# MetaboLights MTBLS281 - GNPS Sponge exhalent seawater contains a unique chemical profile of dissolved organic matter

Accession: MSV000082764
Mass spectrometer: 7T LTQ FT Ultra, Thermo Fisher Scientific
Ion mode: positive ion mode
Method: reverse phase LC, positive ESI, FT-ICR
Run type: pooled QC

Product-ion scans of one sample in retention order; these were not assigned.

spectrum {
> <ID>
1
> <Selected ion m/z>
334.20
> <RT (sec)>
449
ProductMz & I(rel) \\
234.1652 & 56 \\
236.1324 & 356 \\
246.2103 & 51 \\
254.2710 & 80 \\
260.0637 & 45 \\
272.1755 & 99 \\
274.1456 & 88 \\
274.9101 & 45 \\
288.1173 & 230 \\
289.1072 & 63 \\
290.2097 & 220 \\
298.0767 & 112 \\
298.9913 & 80 \\
302.0696 & 77 \\
306.1614 & 60 \\
316.1412 & 999 \\
317.1114 & 349 \\
324.9236 & 44 \\
}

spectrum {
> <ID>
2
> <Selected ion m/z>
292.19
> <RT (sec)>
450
ProductMz & I(rel) \\
173.1671 & 76 \\
187.0376 & 71 \\
193.1310 & 85 \\
197.1612 & 83 \\
215.0929 & 137 \\
229.2731 & 113 \\
232.1245 & 71 \\
233.0409 & 75 \\
239.0985 & 55 \\
246.0678 & 174 \\
247.2345 & 155 \\
248.1198 & 212 \\
256.1577 & 74 \\
257.0431 & 167 \\
263.2069 & 68 \\
273.1662 & 100 \\
274.1839 & 999 \\
275.1283 & 237 \\
}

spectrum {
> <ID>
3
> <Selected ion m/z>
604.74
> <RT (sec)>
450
ProductMz & I(rel) \\
472.5056 & 50 \\
515.2452 & 54 \\
541.0642 & 50 \\
542.2053 & 74 \\
543.0995 & 82 \\
544.1967 & 46 \\
545.2921 & 42 \\
551.1008 & 105 \\
560.2081 & 196 \\
561.3246 & 84 \\
568.1272 & 150 \\
568.9953 & 152 \\
569.7791 & 83 \\
575.6558 & 62 \\
586.1111 & 999 \\
587.0865 & 907 \\
588.1098 & 98 \\
595.4651 & 105 \\
}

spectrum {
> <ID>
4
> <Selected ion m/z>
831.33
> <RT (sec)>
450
ProductMz & I(rel) \\
282.1733 & 77 \\
567.3881 & 95 \\
598.4162 & 87 \\
600.9200 & 96 \\
709.1547 & 75 \\
711.8875 & 145 \\
715.1837 & 146 \\
732.0031 & 90 \\
751.1508 & 76 \\
767.2112 & 96 \\
769.1483 & 117 \\
787.0484 & 378 \\
794.8880 & 137 \\
799.9706 & 81 \\
801.1302 & 128 \\
810.9386 & 125 \\
813.2489 & 999 \\
814.1148 & 97 \\
}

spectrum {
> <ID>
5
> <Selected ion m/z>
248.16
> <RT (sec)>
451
ProductMz & I(rel) \\
175.0521 & 48 \\
176.1520 & 42 \\
185.0075 & 61 \\
186.2092 & 38 \\
187.1346 & 43 \\
188.1901 & 63 \\
189.0971 & 41 \\
190.0918 & 46 \\
192.1350 & 58 \\
198.1721 & 99 \\
202.0294 & 222 \\
203.1115 & 39 \\
204.0060 & 123 \\
206.0173 & 69 \\
212.0111 & 67 \\
220.0904 & 133 \\
230.1295 & 999 \\
230.9883 & 172 \\
}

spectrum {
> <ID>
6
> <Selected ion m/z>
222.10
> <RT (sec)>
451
ProductMz & I(rel) \\
87.9207 & 114 \\
97.9971 & 79 \\
107.9404 & 94 \\
115.9982 & 224 \\
130.0126 & 271 \\
144.0064 & 58 \\
148.0247 & 467 \\
150.0005 & 180 \\
162.0869 & 55 \\
175.9895 & 49 \\
177.0349 & 34 \\
178.0608 & 33 \\
179.0380 & 49 \\
180.0164 & 41 \\
194.1819 & 99 \\
203.1177 & 174 \\
204.0714 & 999 \\
205.0607 & 73 \\
}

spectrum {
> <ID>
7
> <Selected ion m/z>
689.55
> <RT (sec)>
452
ProductMz & I(rel) \\
520.2493 & 60 \\
540.4142 & 36 \\
600.1471 & 55 \\
608.8929 & 49 \\
627.1147 & 37 \\
628.1310 & 50 \\
630.9285 & 42 \\
643.2001 & 37 \\
644.4445 & 44 \\
645.0925 & 201 \\
653.2794 & 260 \\
654.0639 & 73 \\
658.1750 & 36 \\
671.2584 & 999 \\
672.3403 & 340 \\
673.3438 & 55 \\
679.5331 & 106 \\
680.4221 & 63 \\
}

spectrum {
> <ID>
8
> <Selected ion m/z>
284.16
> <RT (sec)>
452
ProductMz & I(rel) \\
170.1187 & 60 \\
210.0632 & 37 \\
222.1048 & 49 \\
224.1144 & 85 \\
225.2295 & 20 \\
238.1564 & 39 \\
240.0955 & 132 \\
248.0713 & 106 \\
256.1161 & 31 \\
265.2118 & 48 \\
266.1185 & 999 \\
267.0462 & 34 \\
}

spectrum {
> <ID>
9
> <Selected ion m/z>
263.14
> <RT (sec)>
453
ProductMz & I(rel) \\
115.9273 & 106 \\
119.9312 & 41 \\
190.0795 & 33 \\
203.2261 & 30 \\
204.1358 & 41 \\
216.0650 & 37 \\
217.0379 & 136 \\
218.0959 & 52 \\
219.1016 & 116 \\
219.9477 & 45 \\
221.1268 & 63 \\
231.1292 & 48 \\
233.0449 & 162 \\
235.0300 & 93 \\
244.1682 & 119 \\
245.0683 & 999 \\
246.0695 & 208 \\
253.9588 & 58 \\
}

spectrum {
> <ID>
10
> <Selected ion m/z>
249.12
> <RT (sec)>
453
ProductMz & I(rel) \\
176.1546 & 39 \\
187.0602 & 51 \\
188.1021 & 46 \\
189.1067 & 44 \\
190.1351 & 47 \\
193.1309 & 26 \\
202.2128 & 45 \\
203.1448 & 245 \\
204.1560 & 35 \\
205.0912 & 113 \\
206.1313 & 28 \\
207.1094 & 57 \\
219.1108 & 60 \\
221.0998 & 29 \\
230.1739 & 75 \\
231.0780 & 999 \\
232.2060 & 67 \\
240.2967 & 39 \\
}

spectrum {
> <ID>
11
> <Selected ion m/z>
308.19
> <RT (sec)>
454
ProductMz & I(rel) \\
218.1745 & 40 \\
222.2230 & 42 \\
240.2070 & 40 \\
244.1434 & 106 \\
245.0872 & 45 \\
246.0881 & 55 \\
247.2150 & 75 \\
248.0886 & 205 \\
262.1253 & 166 \\
263.1448 & 70 \\
264.0723 & 157 \\
265.1570 & 50 \\
272.1018 & 99 \\
273.1594 & 47 \\
280.1859 & 50 \\
289.2455 & 122 \\
290.1711 & 999 \\
291.0782 & 198 \\
}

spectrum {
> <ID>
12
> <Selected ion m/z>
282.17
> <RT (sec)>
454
ProductMz & I(rel) \\
196.0670 & 25 \\
204.1549 & 28 \\
208.1608 & 52 \\
210.1971 & 30 \\
220.0658 & 51 \\
222.2281 & 146 \\
235.1603 & 37 \\
236.1150 & 149 \\
237.0677 & 34 \\
238.1588 & 118 \\
240.2153 & 26 \\
246.2218 & 44 \\
250.0533 & 63 \\
252.1119 & 43 \\
254.0629 & 46 \\
263.1550 & 43 \\
264.0557 & 999 \\
265.1250 & 86 \\
}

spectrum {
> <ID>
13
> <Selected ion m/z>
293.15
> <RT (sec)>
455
ProductMz & I(rel) \\
204.1882 & 21 \\
230.1883 & 27 \\
231.1486 & 34 \\
232.2132 & 26 \\
233.0232 & 38 \\
246.1485 & 37 \\
247.0398 & 89 \\
248.1139 & 53 \\
249.0510 & 113 \\
250.1359 & 21 \\
256.1808 & 24 \\
257.2021 & 62 \\
261.2039 & 23 \\
263.2332 & 36 \\
265.0722 & 30 \\
274.1661 & 282 \\
275.1341 & 999 \\
276.1082 & 88 \\
}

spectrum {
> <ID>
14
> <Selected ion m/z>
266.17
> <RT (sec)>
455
ProductMz & I(rel) \\
178.1200 & 999 \\
204.0707 & 34 \\
206.1284 & 45 \\
220.0831 & 81 \\
222.1391 & 80 \\
230.2157 & 54 \\
234.0109 & 26 \\
238.0074 & 26 \\
248.0590 & 469 \\
249.0761 & 43 \\
}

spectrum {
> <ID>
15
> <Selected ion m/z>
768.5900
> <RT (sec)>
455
ProductMz & I(rel) \\
514.0805 & 93 \\
572.7655 & 63 \\
593.3873 & 60 \\
635.2173 & 68 \\
662.1715 & 59 \\
688.1641 & 75 \\
696.9977 & 56 \\
714.7474 & 264 \\
724.2163 & 378 \\
725.1144 & 115 \\
732.2663 & 265 \\
736.1977 & 106 \\
737.5297 & 95 \\
746.4308 & 117 \\
750.0729 & 999 \\
751.2413 & 844 \\
752.2669 & 72 \\
756.0010 & 80 \\
}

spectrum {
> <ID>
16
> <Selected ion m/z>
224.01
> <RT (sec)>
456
ProductMz & I(rel) \\
109.9952 & 57 \\
115.9769 & 50 \\
130.0027 & 83 \\
148.0683 & 63 \\
149.0543 & 77 \\
150.0064 & 78 \\
163.0261 & 69 \\
164.0715 & 291 \\
164.9539 & 180 \\
177.1035 & 60 \\
177.9881 & 110 \\
179.0896 & 73 \\
180.0403 & 90 \\
181.0596 & 69 \\
192.0502 & 59 \\
205.0092 & 408 \\
206.0246 & 999 \\
207.0553 & 175 \\
}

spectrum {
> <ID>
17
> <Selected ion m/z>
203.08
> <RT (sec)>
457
ProductMz & I(rel) \\
157.0746 & 970 \\
157.9396 & 21 \\
158.9452 & 39 \\
160.9966 & 88 \\
175.0289 & 347 \\
184.9728 & 999 \\
185.9649 & 97 \\
}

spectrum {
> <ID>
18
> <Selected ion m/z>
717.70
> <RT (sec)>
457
ProductMz & I(rel) \\
473.7001 & 82 \\
617.7425 & 73 \\
638.1519 & 137 \\
654.8748 & 94 \\
656.2333 & 99 \\
663.2286 & 72 \\
671.1435 & 96 \\
672.1281 & 83 \\
673.1995 & 330 \\
673.7684 & 62 \\
674.3726 & 95 \\
681.1271 & 273 \\
682.1411 & 226 \\
683.0786 & 66 \\
699.0624 & 999 \\
700.1029 & 963 \\
701.1271 & 76 \\
708.4444 & 110 \\
}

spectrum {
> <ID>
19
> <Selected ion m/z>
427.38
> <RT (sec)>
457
ProductMz & I(rel) \\
345.0559 & 48 \\
363.1487 & 52 \\
365.1581 & 87 \\
366.2763 & 59 \\
367.1673 & 47 \\
368.2866 & 44 \\
373.1045 & 44 \\
381.0339 & 155 \\
382.1408 & 132 \\
383.1126 & 123 \\
384.1859 & 103 \\
391.0697 & 142 \\
392.1056 & 124 \\
396.1240 & 71 \\
408.4780 & 44 \\
409.1324 & 999 \\
410.1113 & 616 \\
417.9675 & 69 \\
}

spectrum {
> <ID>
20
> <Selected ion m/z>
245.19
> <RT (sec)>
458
ProductMz & I(rel) \\
85.9251 & 999 \\
132.0112 & 175 \\
172.1249 & 36 \\
183.0962 & 48 \\
185.1345 & 71 \\
186.1370 & 28 \\
187.1674 & 47 \\
199.0146 & 311 \\
200.0731 & 70 \\
201.1186 & 108 \\
203.1014 & 45 \\
204.1515 & 30 \\
213.1611 & 44 \\
217.0012 & 127 \\
221.7445 & 37 \\
227.0085 & 874 \\
228.1910 & 269 \\
235.8423 & 61 \\
}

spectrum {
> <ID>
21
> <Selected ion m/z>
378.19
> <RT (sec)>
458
ProductMz & I(rel) \\
259.1609 & 380 \\
260.2781 & 108 \\
272.2079 & 53 \\
288.1443 & 79 \\
290.1951 & 75 \\
316.1189 & 180 \\
317.2183 & 80 \\
318.1705 & 77 \\
319.1906 & 44 \\
332.1350 & 129 \\
333.1792 & 94 \\
334.1917 & 214 \\
335.2500 & 51 \\
342.1440 & 80 \\
342.9652 & 75 \\
359.1458 & 274 \\
360.1710 & 999 \\
361.1028 & 339 \\
}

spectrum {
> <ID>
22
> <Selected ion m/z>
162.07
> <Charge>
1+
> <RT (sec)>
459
ProductMz & I(rel) \\
118.8979 & 421 \\
119.8473 & 999 \\
137.9401 & 88 \\
144.0248 & 23 \\
147.1257 & 77 \\
}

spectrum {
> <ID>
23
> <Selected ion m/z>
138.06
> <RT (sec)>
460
ProductMz & I(rel) \\
55.9712 & 46 \\
58.9187 & 76 \\
82.0370 & 33 \\
82.9167 & 25 \\
92.0460 & 29 \\
92.9388 & 149 \\
93.9133 & 172 \\
96.0124 & 921 \\
96.9629 & 373 \\
97.9666 & 33 \\
99.9428 & 57 \\
108.1158 & 57 \\
109.9379 & 949 \\
110.9685 & 221 \\
119.9420 & 999 \\
121.0758 & 563 \\
127.0031 & 75 \\
}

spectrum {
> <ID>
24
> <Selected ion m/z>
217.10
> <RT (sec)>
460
ProductMz & I(rel) \\
143.9979 & 999 \\
156.1282 & 29 \\
170.9710 & 240 \\
173.0285 & 167 \\
175.1438 & 29 \\
187.0508 & 26 \\
188.0629 & 57 \\
189.0441 & 33 \\
199.0291 & 312 \\
200.0849 & 45 \\
}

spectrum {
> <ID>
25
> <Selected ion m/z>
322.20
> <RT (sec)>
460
ProductMz & I(rel) \\
188.0724 & 30 \\
192.2261 & 34 \\
208.0789 & 34 \\
216.1606 & 30 \\
232.1396 & 32 \\
248.1669 & 33 \\
258.1250 & 35 \\
260.2336 & 71 \\
262.0890 & 71 \\
263.2467 & 33 \\
276.1606 & 121 \\
277.0765 & 34 \\
278.1397 & 167 \\
286.1179 & 91 \\
290.2626 & 42 \\
294.3224 & 137 \\
304.1333 & 999 \\
305.1170 & 210 \\
}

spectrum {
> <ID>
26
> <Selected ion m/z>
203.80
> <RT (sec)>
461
ProductMz & I(rel) \\
134.9919 & 72 \\
136.1291 & 77 \\
142.1349 & 190 \\
143.1365 & 579 \\
143.9424 & 119 \\
157.0130 & 213 \\
158.0016 & 108 \\
158.9999 & 73 \\
160.0733 & 74 \\
161.0475 & 273 \\
161.9852 & 107 \\
169.1752 & 94 \\
173.0009 & 85 \\
174.9591 & 159 \\
176.1541 & 193 \\
185.0508 & 999 \\
186.0352 & 899 \\
187.1239 & 104 \\
}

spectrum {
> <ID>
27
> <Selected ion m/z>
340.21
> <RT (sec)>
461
ProductMz & I(rel) \\
222.0886 & 39 \\
254.1755 & 42 \\
264.1907 & 442 \\
276.2319 & 35 \\
278.1805 & 60 \\
280.1226 & 58 \\
282.1931 & 560 \\
294.0899 & 97 \\
295.1491 & 44 \\
296.1647 & 136 \\
304.1711 & 175 \\
305.0965 & 52 \\
308.1673 & 65 \\
312.1210 & 56 \\
321.3161 & 73 \\
322.1352 & 999 \\
323.1610 & 280 \\
330.6747 & 53 \\
}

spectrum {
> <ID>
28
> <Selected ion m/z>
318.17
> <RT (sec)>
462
ProductMz & I(rel) \\
218.0498 & 51 \\
230.2150 & 48 \\
232.2421 & 55 \\
244.1833 & 66 \\
246.0260 & 45 \\
253.9845 & 48 \\
256.1335 & 68 \\
258.0280 & 72 \\
272.1345 & 196 \\
273.2197 & 56 \\
274.1455 & 211 \\
276.0409 & 52 \\
282.1369 & 114 \\
287.9801 & 53 \\
290.0830 & 93 \\
300.1353 & 999 \\
300.9175 & 307 \\
318.1685 & 777 \\
}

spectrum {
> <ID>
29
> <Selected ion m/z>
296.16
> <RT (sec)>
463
ProductMz & I(rel) \\
162.0513 & 999 \\
196.1910 & 27 \\
204.0264 & 31 \\
222.1104 & 41 \\
234.0902 & 47 \\
235.1346 & 30 \\
236.0816 & 137 \\
249.1092 & 27 \\
250.0368 & 142 \\
251.1478 & 34 \\
252.0540 & 42 \\
254.1495 & 27 \\
260.1709 & 74 \\
264.1624 & 48 \\
268.1369 & 28 \\
277.1184 & 105 \\
278.1424 & 782 \\
279.0357 & 92 \\
}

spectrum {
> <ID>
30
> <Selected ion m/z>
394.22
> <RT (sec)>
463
ProductMz & I(rel) \\
164.1406 & 21 \\
261.0091 & 36 \\
304.2992 & 31 \\
320.0829 & 34 \\
330.1755 & 39 \\
332.2352 & 74 \\
334.1909 & 292 \\
335.2210 & 45 \\
348.0900 & 156 \\
349.1354 & 22 \\
350.1671 & 159 \\
351.0520 & 28 \\
358.1225 & 84 \\
359.1253 & 51 \\
362.0530 & 107 \\
376.1465 & 999 \\
377.2118 & 183 \\
384.9040 & 29 \\
}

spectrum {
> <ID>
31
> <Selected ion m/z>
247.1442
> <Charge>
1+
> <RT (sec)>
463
ProductMz & I(rel) \\
187.1056 & 31 \\
188.0444 & 29 \\
200.9803 & 47 \\
202.1303 & 51 \\
203.0589 & 134 \\
219.0615 & 84 \\
229.1161 & 999 \\
229.9989 & 140 \\
}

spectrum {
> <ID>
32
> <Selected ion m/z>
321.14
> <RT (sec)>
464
ProductMz & I(rel) \\
220.1436 & 29 \\
234.2463 & 32 \\
247.1074 & 21 \\
257.1660 & 35 \\
259.1759 & 83 \\
261.1904 & 72 \\
263.1248 & 28 \\
275.0781 & 159 \\
276.0926 & 33 \\
277.0825 & 167 \\
278.0076 & 22 \\
285.1992 & 55 \\
289.0878 & 65 \\
291.2662 & 29 \\
293.1144 & 55 \\
303.1378 & 999 \\
304.1497 & 148 \\
312.2087 & 27 \\
}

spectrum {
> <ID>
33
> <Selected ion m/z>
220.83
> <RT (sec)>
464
ProductMz & I(rel) \\
149.9574 & 65 \\
160.0716 & 82 \\
161.0952 & 88 \\
163.9987 & 81 \\
173.9893 & 160 \\
175.0412 & 144 \\
176.1242 & 178 \\
177.0842 & 140 \\
178.0218 & 143 \\
179.0233 & 118 \\
190.0276 & 76 \\
191.0395 & 94 \\
192.0713 & 119 \\
193.0621 & 104 \\
202.0496 & 999 \\
203.0375 & 978 \\
204.0220 & 151 \\
205.2051 & 71 \\
}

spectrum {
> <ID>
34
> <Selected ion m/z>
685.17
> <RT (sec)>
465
ProductMz & I(rel) \\
474.0796 & 30 \\
521.0370 & 36 \\
552.2521 & 32 \\
582.9716 & 31 \\
623.1176 & 51 \\
638.0825 & 46 \\
639.0533 & 78 \\
639.8914 & 61 \\
640.6644 & 132 \\
641.3960 & 67 \\
648.0413 & 48 \\
649.0657 & 259 \\
656.1110 & 31 \\
666.1314 & 563 \\
667.0618 & 999 \\
668.0545 & 135 \\
675.2224 & 34 \\
676.0004 & 72 \\
}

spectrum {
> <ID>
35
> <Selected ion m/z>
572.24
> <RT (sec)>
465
ProductMz & I(rel) \\
492.1133 & 62 \\
509.0358 & 40 \\
510.2244 & 57 \\
511.0566 & 52 \\
519.1088 & 49 \\
526.1191 & 69 \\
527.1702 & 63 \\
528.2420 & 159 \\
529.1329 & 49 \\
535.5662 & 59 \\
536.1270 & 129 \\
536.9496 & 148 \\
540.1511 & 56 \\
553.4177 & 225 \\
554.1995 & 999 \\
555.0842 & 290 \\
562.6732 & 70 \\
563.5576 & 48 \\
}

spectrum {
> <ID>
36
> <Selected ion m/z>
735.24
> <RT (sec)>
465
ProductMz & I(rel) \\
457.4066 & 60 \\
504.1229 & 58 \\
619.3908 & 55 \\
636.1645 & 54 \\
658.8094 & 78 \\
673.1544 & 69 \\
681.2791 & 80 \\
688.7952 & 103 \\
691.1754 & 166 \\
694.7615 & 64 \\
699.0354 & 182 \\
699.9943 & 76 \\
702.9563 & 72 \\
713.0909 & 78 \\
716.4627 & 452 \\
717.1970 & 999 \\
718.2715 & 196 \\
725.4203 & 72 \\
}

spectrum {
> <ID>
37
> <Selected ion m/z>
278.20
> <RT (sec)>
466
ProductMz & I(rel) \\
148.0518 & 23 \\
156.0617 & 83 \\
174.1313 & 999 \\
218.0405 & 38 \\
232.0610 & 33 \\
234.0821 & 38 \\
236.0266 & 214 \\
242.0174 & 23 \\
260.1585 & 243 \\
261.0852 & 55 \\
}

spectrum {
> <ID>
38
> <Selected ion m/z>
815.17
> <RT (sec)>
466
ProductMz & I(rel) \\
445.0919 & 87 \\
653.0352 & 71 \\
673.2668 & 88 \\
683.1794 & 101 \\
697.2086 & 78 \\
699.4344 & 98 \\
749.4617 & 81 \\
753.2687 & 90 \\
756.1909 & 80 \\
760.2941 & 188 \\
769.0623 & 149 \\
775.0779 & 93 \\
779.2219 & 172 \\
780.2421 & 70 \\
788.3681 & 125 \\
796.3603 & 452 \\
797.1607 & 999 \\
802.6951 & 99 \\
}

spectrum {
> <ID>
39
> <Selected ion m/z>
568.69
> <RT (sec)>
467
ProductMz & I(rel) \\
448.1894 & 52 \\
504.9890 & 60 \\
506.2096 & 76 \\
507.2716 & 108 \\
508.3578 & 52 \\
515.0234 & 94 \\
522.9728 & 67 \\
524.1567 & 161 \\
525.2496 & 125 \\
527.0841 & 53 \\
532.2130 & 171 \\
533.0248 & 227 \\
550.0983 & 883 \\
550.9985 & 999 \\
551.6086 & 83 \\
552.2574 & 110 \\
559.1469 & 57 \\
559.7222 & 160 \\
}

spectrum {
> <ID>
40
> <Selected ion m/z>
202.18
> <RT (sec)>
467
ProductMz & I(rel) \\
99.9187 & 128 \\
142.0844 & 999 \\
156.0766 & 50 \\
157.9924 & 23 \\
158.9669 & 21 \\
159.9918 & 45 \\
174.0866 & 76 \\
175.0003 & 28 \\
184.0000 & 154 \\
185.0000 & 104 \\
187.2314 & 24 \\
193.0169 & 33 \\
}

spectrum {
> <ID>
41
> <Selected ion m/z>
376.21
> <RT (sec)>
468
ProductMz & I(rel) \\
286.2200 & 34 \\
288.1597 & 36 \\
312.1288 & 44 \\
313.1568 & 35 \\
314.2083 & 415 \\
315.1892 & 109 \\
316.2122 & 51 \\
330.1943 & 120 \\
331.2111 & 67 \\
332.1692 & 102 \\
340.1582 & 50 \\
341.0142 & 55 \\
344.1641 & 29 \\
348.2629 & 56 \\
357.2232 & 144 \\
358.2007 & 999 \\
359.1481 & 373 \\
366.9914 & 33 \\
}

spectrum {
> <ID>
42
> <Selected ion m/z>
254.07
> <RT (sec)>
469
ProductMz & I(rel) \\
87.8939 & 241 \\
101.9006 & 112 \\
129.9129 & 97 \\
148.0134 & 208 \\
162.0692 & 105 \\
170.0688 & 60 \\
179.9837 & 230 \\
194.0555 & 76 \\
207.1065 & 86 \\
208.1536 & 162 \\
209.1095 & 52 \\
210.0842 & 70 \\
218.1065 & 80 \\
222.1508 & 54 \\
226.0979 & 58 \\
235.0726 & 302 \\
236.0754 & 999 \\
236.8383 & 105 \\
}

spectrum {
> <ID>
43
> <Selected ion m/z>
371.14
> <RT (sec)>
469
ProductMz & I(rel) \\
309.1300 & 54 \\
310.0789 & 71 \\
311.2247 & 65 \\
317.2758 & 40 \\
324.1359 & 47 \\
325.0872 & 179 \\
326.1555 & 99 \\
327.0372 & 94 \\
328.2213 & 68 \\
334.2550 & 48 \\
335.0422 & 160 \\
339.0208 & 48 \\
343.1212 & 41 \\
352.1862 & 472 \\
353.1396 & 999 \\
354.1284 & 219 \\
362.3669 & 54 \\
371.1390 & 46 \\
}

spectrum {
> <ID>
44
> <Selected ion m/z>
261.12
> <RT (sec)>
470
ProductMz & I(rel) \\
156.0504 & 156 \\
157.1079 & 39 \\
200.1574 & 36 \\
201.0693 & 71 \\
215.0652 & 96 \\
216.0881 & 62 \\
217.0899 & 69 \\
218.1242 & 190 \\
219.0531 & 371 \\
231.0022 & 46 \\
232.0849 & 41 \\
233.0316 & 76 \\
242.1219 & 85 \\
243.0986 & 999 \\
244.1345 & 85 \\
245.0771 & 50 \\
246.0455 & 35 \\
252.2427 & 50 \\
}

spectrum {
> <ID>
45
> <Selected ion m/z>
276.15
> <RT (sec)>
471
ProductMz & I(rel) \\
174.1784 & 44 \\
176.1824 & 41 \\
190.0411 & 42 \\
201.9814 & 35 \\
204.0793 & 80 \\
213.9814 & 36 \\
216.1165 & 62 \\
217.2025 & 41 \\
220.1271 & 39 \\
230.1360 & 112 \\
232.1058 & 127 \\
234.1413 & 53 \\
240.0943 & 72 \\
244.1218 & 36 \\
248.1473 & 77 \\
258.0809 & 999 \\
259.0269 & 128 \\
261.1020 & 42 \\
}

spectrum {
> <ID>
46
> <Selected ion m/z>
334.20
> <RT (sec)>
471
ProductMz & I(rel) \\
205.0670 & 75 \\
234.2164 & 33 \\
262.1331 & 38 \\
262.9413 & 40 \\
270.1112 & 56 \\
272.2120 & 71 \\
274.1910 & 86 \\
275.1945 & 32 \\
288.1473 & 254 \\
289.0825 & 31 \\
290.1377 & 139 \\
298.1296 & 80 \\
299.0109 & 55 \\
302.0336 & 70 \\
306.0451 & 36 \\
316.1352 & 999 \\
317.1114 & 183 \\
324.8600 & 40 \\
}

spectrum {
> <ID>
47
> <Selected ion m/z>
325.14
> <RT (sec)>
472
ProductMz & I(rel) \\
179.1340 & 64 \\
209.1486 & 34 \\
245.1983 & 50 \\
247.2156 & 28 \\
261.0698 & 40 \\
263.1502 & 115 \\
265.1369 & 57 \\
268.0896 & 418 \\
269.1213 & 373 \\
279.0952 & 130 \\
279.8410 & 33 \\
281.1101 & 100 \\
289.0416 & 124 \\
293.0565 & 77 \\
297.0498 & 76 \\
306.1759 & 42 \\
307.0708 & 999 \\
308.0439 & 155 \\
}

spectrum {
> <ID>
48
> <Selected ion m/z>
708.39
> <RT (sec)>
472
ProductMz & I(rel) \\
266.7578 & 46 \\
432.2312 & 44 \\
605.0773 & 46 \\
646.3441 & 76 \\
648.1777 & 40 \\
654.8369 & 42 \\
664.3680 & 177 \\
666.9776 & 54 \\
672.1813 & 205 \\
672.9644 & 63 \\
676.1021 & 47 \\
677.9504 & 53 \\
689.6676 & 51 \\
690.1840 & 999 \\
691.0730 & 235 \\
696.5874 & 44 \\
698.7809 & 44 \\
699.2969 & 88 \\
}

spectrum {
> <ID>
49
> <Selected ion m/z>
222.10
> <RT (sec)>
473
ProductMz & I(rel) \\
87.9109 & 126 \\
97.9204 & 69 \\
116.0029 & 187 \\
130.0046 & 245 \\
144.0941 & 67 \\
148.0237 & 501 \\
152.0541 & 50 \\
161.9968 & 51 \\
175.9706 & 76 \\
178.0615 & 38 \\
180.0042 & 70 \\
190.0289 & 41 \\
194.0537 & 45 \\
203.1222 & 173 \\
204.0211 & 999 \\
204.9928 & 79 \\
206.1274 & 39 \\
207.1863 & 47 \\
}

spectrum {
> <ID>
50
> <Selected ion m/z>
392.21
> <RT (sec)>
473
ProductMz & I(rel) \\
294.2329 & 26 \\
310.2791 & 35 \\
312.2809 & 36 \\
330.2172 & 99 \\
332.0483 & 44 \\
334.2191 & 32 \\
346.2175 & 174 \\
347.1707 & 48 \\
348.1982 & 163 \\
349.2452 & 30 \\
356.1781 & 158 \\
357.0934 & 57 \\
360.1720 & 53 \\
364.2967 & 40 \\
373.6562 & 47 \\
374.1652 & 999 \\
375.2427 & 152 \\
382.9436 & 36 \\
}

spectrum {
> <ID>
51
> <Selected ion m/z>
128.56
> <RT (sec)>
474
ProductMz & I(rel) \\
72.0571 & 154 \\
82.0828 & 49 \\
83.0133 & 318 \\
83.9729 & 70 \\
84.9382 & 106 \\
86.0224 & 211 \\
87.0302 & 88 \\
88.1234 & 38 \\
99.9179 & 558 \\
101.0001 & 269 \\
109.9604 & 135 \\
110.8787 & 999 \\
111.8509 & 138 \\
}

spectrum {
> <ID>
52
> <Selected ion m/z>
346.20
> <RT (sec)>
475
ProductMz & I(rel) \\
164.0950 & 75 \\
234.0464 & 102 \\
248.1326 & 374 \\
260.1942 & 52 \\
272.0618 & 44 \\
274.1912 & 68 \\
284.1861 & 66 \\
286.1533 & 79 \\
287.1441 & 42 \\
300.1171 & 212 \\
301.1327 & 90 \\
302.1873 & 214 \\
303.1180 & 52 \\
310.1321 & 107 \\
310.9051 & 57 \\
328.1823 & 999 \\
329.0711 & 438 \\
336.8041 & 52 \\
}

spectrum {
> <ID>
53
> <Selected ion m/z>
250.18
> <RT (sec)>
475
ProductMz & I(rel) \\
122.0286 & 26 \\
148.0993 & 23 \\
164.1237 & 32 \\
176.0828 & 27 \\
178.1147 & 34 \\
180.0666 & 24 \\
189.1224 & 27 \\
190.1970 & 75 \\
193.0882 & 30 \\
203.0421 & 27 \\
204.1450 & 127 \\
205.0388 & 35 \\
206.0618 & 92 \\
208.1385 & 40 \\
214.1171 & 38 \\
222.1431 & 60 \\
232.0517 & 999 \\
233.0846 & 134 \\
}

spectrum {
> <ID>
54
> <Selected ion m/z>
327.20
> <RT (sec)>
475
ProductMz & I(rel) \\
132.9780 & 838 \\
177.0210 & 355 \\
221.0664 & 199 \\
239.0390 & 195 \\
245.1537 & 29 \\
263.0859 & 53 \\
265.1215 & 78 \\
266.1221 & 30 \\
267.1439 & 47 \\
281.1192 & 259 \\
283.1106 & 282 \\
284.0777 & 33 \\
291.1070 & 133 \\
295.1985 & 29 \\
299.2800 & 34 \\
309.0367 & 999 \\
310.1141 & 187 \\
317.8589 & 60 \\
}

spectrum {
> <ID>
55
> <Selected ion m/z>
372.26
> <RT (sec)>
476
ProductMz & I(rel) \\
326.1752 & 36 \\
327.1263 & 999 \\
328.1557 & 42 \\
329.1074 & 20 \\
336.0737 & 36 \\
336.9925 & 25 \\
353.1976 & 30 \\
354.1155 & 271 \\
355.0824 & 108 \\
}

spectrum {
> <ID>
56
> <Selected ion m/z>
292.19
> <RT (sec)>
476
ProductMz & I(rel) \\
99.9006 & 103 \\
119.0460 & 70 \\
147.1065 & 100 \\
175.1177 & 46 \\
177.0494 & 39 \\
204.0387 & 43 \\
218.1470 & 65 \\
232.1162 & 82 \\
234.0939 & 72 \\
246.0598 & 184 \\
247.0834 & 46 \\
248.1186 & 120 \\
249.0286 & 58 \\
256.1942 & 112 \\
260.0854 & 93 \\
264.1228 & 61 \\
274.0682 & 999 \\
275.1941 & 173 \\
}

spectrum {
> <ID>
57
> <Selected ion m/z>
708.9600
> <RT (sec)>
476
ProductMz & I(rel) \\
585.0864 & 70 \\
602.4208 & 83 \\
618.4012 & 73 \\
634.0180 & 54 \\
646.5272 & 69 \\
647.3243 & 116 \\
655.0071 & 105 \\
664.2901 & 163 \\
665.2717 & 99 \\
672.4157 & 165 \\
673.1014 & 198 \\
679.7978 & 66 \\
687.2715 & 72 \\
689.6879 & 82 \\
690.2427 & 997 \\
691.1619 & 999 \\
693.8495 & 66 \\
699.8337 & 53 \\
}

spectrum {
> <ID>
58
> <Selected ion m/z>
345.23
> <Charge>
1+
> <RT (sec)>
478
ProductMz & I(rel) \\
198.0131 & 47 \\
234.1736 & 54 \\
248.1100 & 114 \\
283.1686 & 47 \\
284.1092 & 30 \\
285.1411 & 44 \\
286.0324 & 29 \\
299.1431 & 82 \\
300.2030 & 88 \\
301.2316 & 66 \\
302.1656 & 38 \\
309.1060 & 60 \\
310.1272 & 33 \\
317.1606 & 34 \\
326.2623 & 68 \\
327.0825 & 785 \\
328.1884 & 999 \\
335.9273 & 28 \\
}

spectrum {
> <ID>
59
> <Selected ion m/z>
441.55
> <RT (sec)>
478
ProductMz & I(rel) \\
353.2057 & 43 \\
361.1783 & 33 \\
379.2660 & 69 \\
380.1031 & 54 \\
382.1009 & 61 \\
395.1313 & 148 \\
396.1068 & 89 \\
397.1836 & 145 \\
398.1593 & 110 \\
405.0621 & 115 \\
406.1366 & 130 \\
409.0560 & 51 \\
410.1586 & 53 \\
423.0872 & 999 \\
424.1436 & 748 \\
425.0654 & 66 \\
431.8499 & 34 \\
432.7816 & 38 \\
}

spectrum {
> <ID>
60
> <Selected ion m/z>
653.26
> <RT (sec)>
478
ProductMz & I(rel) \\
499.1172 & 38 \\
548.3494 & 42 \\
586.3578 & 58 \\
589.1984 & 49 \\
591.2050 & 66 \\
593.0979 & 59 \\
599.0728 & 41 \\
607.2032 & 86 \\
609.3139 & 156 \\
610.3350 & 72 \\
616.4860 & 58 \\
617.0460 & 146 \\
621.2452 & 59 \\
622.5944 & 63 \\
634.2759 & 180 \\
635.1180 & 999 \\
636.1276 & 186 \\
643.8367 & 51 \\
}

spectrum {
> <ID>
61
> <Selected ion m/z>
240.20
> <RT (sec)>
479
ProductMz & I(rel) \\
166.1433 & 999 \\
194.1537 & 20 \\
208.0262 & 35 \\
221.9784 & 140 \\
223.1737 & 21 \\
}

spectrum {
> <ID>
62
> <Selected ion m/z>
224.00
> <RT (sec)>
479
ProductMz & I(rel) \\
120.9689 & 43 \\
128.1062 & 113 \\
130.1358 & 48 \\
148.0359 & 73 \\
149.0164 & 81 \\
152.0696 & 43 \\
155.0154 & 52 \\
163.0511 & 63 \\
164.0438 & 110 \\
165.0482 & 55 \\
178.1239 & 107 \\
179.0774 & 55 \\
180.0029 & 105 \\
181.0038 & 44 \\
182.0518 & 54 \\
205.0826 & 441 \\
206.0096 & 999 \\
207.0983 & 89 \\
}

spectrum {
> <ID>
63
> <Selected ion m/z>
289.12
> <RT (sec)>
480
ProductMz & I(rel) \\
228.1684 & 44 \\
243.1963 & 36 \\
244.1341 & 30 \\
245.1259 & 78 \\
253.0469 & 214 \\
270.2131 & 80 \\
271.0667 & 999 \\
272.1049 & 26 \\
}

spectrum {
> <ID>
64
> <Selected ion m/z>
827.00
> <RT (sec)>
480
ProductMz & I(rel) \\
708.5894 & 102 \\
709.1509 & 67 \\
724.5535 & 74 \\
746.3283 & 164 \\
751.4998 & 93 \\
764.1387 & 113 \\
772.0703 & 67 \\
780.9662 & 115 \\
782.1801 & 171 \\
783.2758 & 129 \\
790.0924 & 300 \\
791.1524 & 180 \\
794.2349 & 75 \\
804.0049 & 114 \\
808.1536 & 504 \\
809.0483 & 999 \\
809.9649 & 88 \\
810.9870 & 81 \\
}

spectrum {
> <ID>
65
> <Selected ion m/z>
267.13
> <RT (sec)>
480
ProductMz & I(rel) \\
189.1474 & 21 \\
192.9881 & 27 \\
195.1585 & 20 \\
204.9789 & 40 \\
207.1475 & 48 \\
208.0748 & 29 \\
211.0647 & 24 \\
221.1647 & 96 \\
222.1012 & 22 \\
224.1199 & 30 \\
225.1329 & 20 \\
231.1732 & 43 \\
232.0427 & 29 \\
235.1877 & 101 \\
238.2970 & 25 \\
239.0523 & 54 \\
249.0967 & 999 \\
250.0694 & 121 \\
}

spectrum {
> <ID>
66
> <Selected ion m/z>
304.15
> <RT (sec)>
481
ProductMz & I(rel) \\
202.1976 & 32 \\
205.0551 & 27 \\
216.0722 & 47 \\
230.1156 & 72 \\
242.0683 & 47 \\
243.1349 & 41 \\
244.0944 & 80 \\
245.2480 & 23 \\
258.1520 & 855 \\
259.1773 & 46 \\
260.1972 & 174 \\
261.1932 & 26 \\
268.0813 & 57 \\
272.2304 & 28 \\
276.1463 & 37 \\
285.1645 & 59 \\
286.1732 & 999 \\
287.0509 & 118 \\
}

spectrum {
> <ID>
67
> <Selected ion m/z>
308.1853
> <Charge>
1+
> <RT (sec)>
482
ProductMz & I(rel) \\
138.1286 & 33 \\
190.0091 & 31 \\
206.0911 & 40 \\
244.1410 & 45 \\
245.2492 & 30 \\
246.2641 & 60 \\
247.1321 & 45 \\
248.1651 & 115 \\
249.1933 & 51 \\
261.2083 & 32 \\
262.1135 & 136 \\
263.1848 & 98 \\
264.2215 & 138 \\
272.0125 & 96 \\
276.1167 & 54 \\
289.2145 & 316 \\
290.1499 & 999 \\
291.1082 & 191 \\
}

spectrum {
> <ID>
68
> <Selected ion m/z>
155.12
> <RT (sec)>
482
ProductMz & I(rel) \\
69.9849 & 73 \\
73.0135 & 720 \\
81.0407 & 63 \\
84.9833 & 49 \\
93.0973 & 32 \\
95.0281 & 228 \\
95.9782 & 27 \\
97.0425 & 50 \\
98.0552 & 36 \\
99.0739 & 129 \\
109.0011 & 223 \\
111.0604 & 160 \\
112.1218 & 76 \\
113.0812 & 393 \\
113.8863 & 281 \\
126.9650 & 239 \\
136.9644 & 999 \\
138.1594 & 258 \\
}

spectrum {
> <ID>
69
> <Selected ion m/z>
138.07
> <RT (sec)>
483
ProductMz & I(rel) \\
69.9147 & 35 \\
71.9283 & 108 \\
83.0636 & 46 \\
93.8824 & 111 \\
95.1000 & 47 \\
95.9885 & 538 \\
96.9345 & 230 \\
97.9748 & 25 \\
100.1140 & 32 \\
105.0784 & 59 \\
110.0308 & 999 \\
111.0068 & 504 \\
116.9476 & 57 \\
120.0647 & 772 \\
130.0597 & 205 \\
}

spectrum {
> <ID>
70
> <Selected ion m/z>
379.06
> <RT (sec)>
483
ProductMz & I(rel) \\
316.1926 & 25 \\
317.1864 & 26 \\
318.1140 & 31 \\
332.1230 & 32 \\
333.2208 & 40 \\
334.1514 & 62 \\
335.1144 & 41 \\
342.2696 & 31 \\
343.0388 & 52 \\
347.1845 & 23 \\
360.1683 & 409 \\
361.0047 & 999 \\
362.0768 & 52 \\
}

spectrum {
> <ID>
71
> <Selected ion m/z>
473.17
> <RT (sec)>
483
ProductMz & I(rel) \\
400.1876 & 45 \\
410.2090 & 78 \\
411.1133 & 90 \\
412.1879 & 43 \\
413.3214 & 42 \\
426.3321 & 78 \\
427.2651 & 78 \\
428.1862 & 229 \\
429.2401 & 158 \\
430.1645 & 78 \\
436.2256 & 74 \\
437.0551 & 166 \\
438.0244 & 67 \\
441.2226 & 62 \\
454.1079 & 614 \\
455.1086 & 999 \\
456.0953 & 331 \\
464.4847 & 48 \\
}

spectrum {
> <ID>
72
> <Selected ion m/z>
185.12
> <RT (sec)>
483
ProductMz & I(rel) \\
83.8769 & 23 \\
123.0229 & 67 \\
124.9347 & 96 \\
138.9565 & 90 \\
140.0624 & 32 \\
140.9171 & 55 \\
142.0785 & 47 \\
143.1619 & 62 \\
143.9588 & 53 \\
149.0880 & 85 \\
152.9498 & 61 \\
153.9743 & 29 \\
157.0930 & 178 \\
166.9051 & 999 \\
168.0535 & 86 \\
170.0496 & 32 \\
}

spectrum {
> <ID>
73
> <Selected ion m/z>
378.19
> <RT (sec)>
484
ProductMz & I(rel) \\
314.0917 & 42 \\
315.1450 & 30 \\
316.0783 & 56 \\
317.2164 & 36 \\
318.1135 & 69 \\
332.2049 & 77 \\
333.2531 & 73 \\
334.1311 & 118 \\
335.2020 & 35 \\
342.2126 & 87 \\
343.0386 & 45 \\
346.1302 & 30 \\
347.9631 & 31 \\
350.1988 & 32 \\
359.1843 & 280 \\
360.2081 & 999 \\
361.1411 & 311 \\
369.2947 & 28 \\
}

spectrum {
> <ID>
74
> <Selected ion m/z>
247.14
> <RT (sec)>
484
ProductMz & I(rel) \\
129.9420 & 32 \\
147.0248 & 83 \\
191.0646 & 24 \\
201.0830 & 75 \\
202.0833 & 26 \\
203.0678 & 74 \\
205.1183 & 40 \\
215.1213 & 24 \\
219.1258 & 52 \\
228.2555 & 31 \\
229.1058 & 999 \\
230.1852 & 103 \\
231.2524 & 22 \\
232.1238 & 34 \\
}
